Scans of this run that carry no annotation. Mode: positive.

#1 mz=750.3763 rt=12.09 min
# MZ, rel. int.
750.3870, 0.05
747.8483, 0.06
746.8478, 0.05
712.3794, 0.37
711.3772, 0.44
710.3824, 0.46
709.3811, 1.00
693.3448, 0.05
686.4332, 0.12
685.4323, 0.15
566.8946, 0.05
430.9087, 0.07
226.9511, 0.22
158.9607, 0.05

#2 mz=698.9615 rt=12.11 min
# MZ, rel. int.
696.6427, 0.10
634.8754, 0.10
566.8868, 0.65
498.9006, 0.21
431.9192, 0.12
430.9128, 1.00
362.9252, 0.27
311.2944, 0.09
294.9330, 0.10
227.9508, 0.13
226.9524, 0.92
206.9890, 0.09
179.1117, 0.11
158.9641, 0.13

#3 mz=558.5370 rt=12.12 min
# MZ, rel. int.
556.5575, 0.86
536.1703, 0.58
516.5286, 0.58
487.9421, 0.73
477.9528, 0.61
420.8779, 1.00
357.8853, 0.58
352.8969, 0.79
328.2909, 0.60
312.3278, 0.57
294.9380, 0.75
230.9159, 0.60
227.0041, 0.83
226.9512, 0.92

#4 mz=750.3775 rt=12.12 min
# MZ, rel. int.
746.8315, 0.06
746.4700, 0.05
713.3874, 0.05
712.3810, 0.23
711.3763, 0.38
710.3817, 0.31
709.3776, 1.00
694.3418, 0.05
693.3503, 0.10
686.4667, 0.13
686.4290, 0.05
685.4292, 0.18
226.9548, 0.12
171.1060, 0.06

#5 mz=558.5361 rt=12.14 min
# MZ, rel. int.
556.5428, 0.41
555.5547, 0.53
555.2217, 0.36
515.0100, 0.48
514.1432, 0.38
499.9197, 0.34
483.8098, 0.33
353.8120, 0.40
266.2863, 0.37
250.8565, 0.34
227.9557, 0.37
226.9461, 1.00
193.0803, 0.41
158.9587, 0.40

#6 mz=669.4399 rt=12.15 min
# MZ, rel. int.
667.3514, 0.11
666.4439, 0.15
619.1505, 0.09
566.8959, 0.09
498.9022, 0.15
497.3155, 0.09
430.9134, 0.16
384.3799, 0.10
368.9560, 0.09
362.9277, 0.44
279.0828, 0.12
226.9509, 1.00
162.1259, 0.10
158.9650, 0.17

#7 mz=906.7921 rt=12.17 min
# MZ, rel. int.
904.5654, 0.34
903.5647, 0.21
770.8550, 0.29
702.8701, 0.27
634.8769, 0.22
625.2677, 0.14
566.2516, 0.12
539.2626, 0.21
498.9059, 0.12
430.9181, 0.11
362.9293, 0.33
294.9397, 0.15
226.9518, 1.00
158.9651, 0.21

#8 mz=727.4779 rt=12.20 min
# MZ, rel. int.
725.5476, 0.02
705.4543, 0.02
688.4521, 0.03
687.4431, 0.10
686.4413, 0.36
685.5322, 0.02
685.4370, 1.00
660.5864, 0.02
647.3851, 0.02
466.8192, 0.02
430.9110, 0.02
228.9573, 0.02
226.9526, 0.03
158.9639, 0.03

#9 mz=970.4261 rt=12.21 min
# MZ, rel. int.
838.8474, 0.25
770.8560, 0.19
702.8671, 0.40
692.1633, 0.24
675.1587, 0.21
467.5326, 0.17
466.5351, 0.32
431.9299, 0.17
430.9176, 0.36
362.9278, 0.52
305.1734, 0.16
294.9415, 0.18
226.9504, 1.00
158.9640, 0.19

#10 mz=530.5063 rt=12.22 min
# MZ, rel. int.
528.5529, 1.00
527.5446, 0.89
496.3363, 0.33
495.8443, 0.28
430.9031, 0.37
398.8562, 0.38
362.9269, 0.36
342.3620, 0.29
340.3580, 0.31
315.7885, 0.32
259.1676, 0.28
256.9553, 0.28
227.9502, 0.42
226.9536, 0.89

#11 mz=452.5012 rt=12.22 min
# MZ, rel. int.
450.3022, 0.86
450.2684, 0.71
436.4818, 0.80
407.4677, 0.70
401.0294, 0.75
371.1620, 0.82
361.7860, 1.00
354.8168, 0.68
352.8002, 0.73
314.1708, 0.86
254.2957, 0.79
216.9182, 0.77
144.9256, 0.70
131.9677, 0.79

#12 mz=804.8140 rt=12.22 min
# MZ, rel. int.
801.6597, 0.12
667.3942, 0.17
636.9030, 0.11
568.8869, 0.18
566.8875, 0.19
499.0224, 0.11
498.8983, 0.25
456.8380, 0.15
431.9094, 0.20
430.9096, 0.47
362.9266, 0.23
226.9503, 1.00
158.9662, 0.18
146.1171, 0.99

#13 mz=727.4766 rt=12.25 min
# MZ, rel. int.
723.5156, 0.02
703.4457, 0.03
698.4952, 0.02
688.4404, 0.06
687.4438, 0.16
686.4410, 0.51
685.4344, 1.00
664.4600, 0.03
597.5309, 0.02
388.8721, 0.02
263.1271, 0.02
226.9495, 0.03
216.9303, 0.04
190.1196, 0.02

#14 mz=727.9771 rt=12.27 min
# MZ, rel. int.
704.4501, 0.03
698.9860, 0.03
688.4498, 0.03
687.4437, 0.15
686.4392, 0.50
685.4366, 1.00
685.3453, 0.02
664.4600, 0.02
658.4434, 0.03
406.2528, 0.02
388.8377, 0.04
362.9333, 0.03
295.9491, 0.02
226.9525, 0.05

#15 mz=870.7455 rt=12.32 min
# MZ, rel. int.
868.5701, 0.09
867.5641, 0.16
761.0115, 0.07
531.2111, 0.07
498.9078, 0.18
430.9164, 0.31
393.8996, 0.08
362.9219, 0.14
362.1952, 0.08
294.0339, 0.07
273.1903, 0.07
227.9548, 0.14
226.9511, 1.00
158.9643, 0.10

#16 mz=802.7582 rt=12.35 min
# MZ, rel. int.
702.8669, 0.13
664.4457, 0.12
620.4201, 0.12
566.8857, 0.34
498.8996, 0.40
430.9126, 0.52
362.9237, 0.42
352.1301, 0.10
332.2738, 0.10
329.1865, 0.11
294.9388, 0.12
226.9525, 1.00
158.9649, 0.68
136.1151, 0.14

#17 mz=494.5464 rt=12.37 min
# MZ, rel. int.
480.8078, 0.11
417.9508, 0.12
408.0259, 0.11
362.9268, 0.29
343.3419, 0.11
337.2403, 0.13
322.7188, 0.13
296.3073, 0.10
294.9392, 0.11
270.3163, 0.36
242.2813, 0.17
226.9518, 1.00
212.2506, 0.13
158.9648, 0.23

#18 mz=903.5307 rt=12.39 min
# MZ, rel. int.
899.7465, 0.11
838.8375, 0.12
770.8528, 0.24
702.8673, 0.23
634.8817, 0.29
566.8917, 0.17
566.2394, 0.11
537.2399, 0.11
430.9148, 0.38
362.9296, 0.31
354.8923, 0.12
294.9446, 0.26
226.9516, 1.00
158.9675, 0.12

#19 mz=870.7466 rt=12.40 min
# MZ, rel. int.
867.8047, 0.11
634.8649, 0.12
600.8728, 0.15
566.9432, 0.11
566.8897, 0.14
498.8975, 0.17
466.5587, 0.11
437.8847, 0.11
432.9428, 0.14
430.9174, 0.47
362.9272, 0.26
226.9510, 1.00
216.9244, 0.13
158.9644, 0.16

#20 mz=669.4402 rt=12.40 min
# MZ, rel. int.
666.6322, 0.12
634.8846, 0.12
630.8501, 0.12
592.8939, 0.13
506.4843, 0.11
498.8985, 0.18
434.9660, 0.12
420.8333, 0.12
419.0185, 0.13
362.9228, 0.35
343.2284, 0.11
294.9413, 0.11
226.9496, 1.00
158.9619, 0.35

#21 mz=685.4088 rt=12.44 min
# MZ, rel. int.
683.4382, 0.34
622.4395, 0.34
474.8785, 0.34
430.9154, 0.37
381.1862, 0.44
362.9225, 0.57
360.1978, 0.33
284.0995, 0.46
272.2042, 0.39
231.2039, 0.34
226.9491, 1.00
188.7908, 0.40
158.9613, 0.77
152.0723, 0.40

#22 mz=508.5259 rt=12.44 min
# MZ, rel. int.
505.5060, 0.25
477.7539, 0.36
439.1486, 0.42
438.1839, 0.30
372.1941, 0.27
362.9168, 0.25
323.7889, 0.32
304.8992, 0.30
284.2910, 0.76
256.2637, 1.00
236.9158, 0.32
226.9535, 0.24
188.0996, 0.34
180.0668, 0.30

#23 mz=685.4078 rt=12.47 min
# MZ, rel. int.
683.4324, 0.18
622.4301, 0.20
620.4210, 0.40
595.3384, 0.17
567.8957, 0.17
552.3666, 0.19
499.9079, 0.17
478.8468, 0.19
440.8504, 0.19
430.9133, 0.34
362.9393, 0.33
258.9020, 0.19
243.9363, 0.18
226.9552, 1.00

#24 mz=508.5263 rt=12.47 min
# MZ, rel. int.
506.5584, 0.37
505.3246, 0.48
449.7943, 0.37
439.1519, 0.87
377.3688, 0.39
356.3858, 0.45
338.3337, 0.39
294.9428, 0.42
287.8119, 0.48
285.2448, 0.39
284.2999, 0.61
270.3131, 0.39
256.2659, 0.77
226.9526, 1.00

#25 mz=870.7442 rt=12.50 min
# MZ, rel. int.
868.6008, 0.10
705.5971, 0.09
703.8726, 0.10
702.8691, 0.13
620.0338, 0.10
566.8895, 0.36
505.1899, 0.09
498.9005, 0.15
430.9127, 0.17
362.9246, 0.51
264.9312, 0.10
227.9540, 0.10
226.9500, 1.00
158.9665, 0.10

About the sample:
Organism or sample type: Cyanobacteria
Mass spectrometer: maXis
Study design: A library of chromatographic fractions from cyanobacteria collections was profiled by LC-MS/MS for molecular networking and natural product discovery. Runs are plate-well fractions plus DMSO and solvent blanks; no treatment comparison is designed.
Preparation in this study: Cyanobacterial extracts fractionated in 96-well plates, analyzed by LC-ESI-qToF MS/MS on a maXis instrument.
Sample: method: LC-ESI-qToF MS/MS, maXis
Title: Cyanobacteria
MassIVE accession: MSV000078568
